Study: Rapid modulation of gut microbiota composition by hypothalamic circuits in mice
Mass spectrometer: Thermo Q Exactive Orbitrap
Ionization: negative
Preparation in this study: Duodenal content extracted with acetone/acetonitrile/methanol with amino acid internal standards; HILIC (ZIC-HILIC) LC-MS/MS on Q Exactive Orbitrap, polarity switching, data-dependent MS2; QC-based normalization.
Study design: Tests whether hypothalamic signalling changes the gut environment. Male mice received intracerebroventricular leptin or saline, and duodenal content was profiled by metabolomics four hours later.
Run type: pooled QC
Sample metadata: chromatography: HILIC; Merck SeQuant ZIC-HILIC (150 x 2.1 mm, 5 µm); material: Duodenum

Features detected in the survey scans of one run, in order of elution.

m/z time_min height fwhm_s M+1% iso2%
322.9571 7.38 1.0e5 45 - -
279.0356 7.38 1.0e5 46 - -
592.3631 7.38 7.7e4 20 - -
73.0296 7.38 7.6e4 58 - -
784.5154 7.38 7.0e4 20 - -
285.0018 7.38 6.0e4 42 - -
126.9063 7.38 5.9e4 75 - -
300.9522 7.38 4.8e4 32 - -
265.1476 7.38 4.0e4 26 - -
258.0257 7.38 3.2e4 19 - -
154.0271 7.38 2.9e4 42 - -
61.9863 7.43 2.0e5 32 - -
328.2245 7.43 1.6e5 16 - -
83.0142 7.43 1.1e5 52 - -
254.9816 7.43 1.1e5 13 - -
82.9466 7.43 7.8e4 52 - -
758.4999 7.43 7.8e4 13 - -
92.0106 7.43 6.9e4 26 - -
84.0096 7.43 6.4e4 65 - -
94.0121 7.43 3.5e4 78 - -
162.8950 7.43 3.5e4 32 - -
254.1234 7.43 3.0e4 29 - -
283.0781 7.48 4.7e5 13 - -
503.1776 7.48 3.3e5 13 - -
266.0879 7.48 2.9e5 10 - -
169.0516 7.48 2.3e5 55 - -
142.9829 7.48 1.4e5 68 - -
812.5416 7.48 1.1e5 23 - -
137.0368 7.48 9.7e4 65 - -
90.9918 7.48 7.4e4 46 - -
161.0467 7.48 6.3e4 45 - -
258.0562 7.48 5.0e4 16 - -
257.0228 7.48 4.9e4 32 - -
172.0989 7.48 2.7e4 23 - -
83.0255 7.54 2.9e5 71 - -
325.1075 7.54 2.8e5 10 - -
207.9947 7.54 2.2e5 13 - -
256.0593 7.54 2.0e5 13 - -
156.0063 7.54 8.9e4 65 - -
242.0521 7.54 8.3e4 20 - -
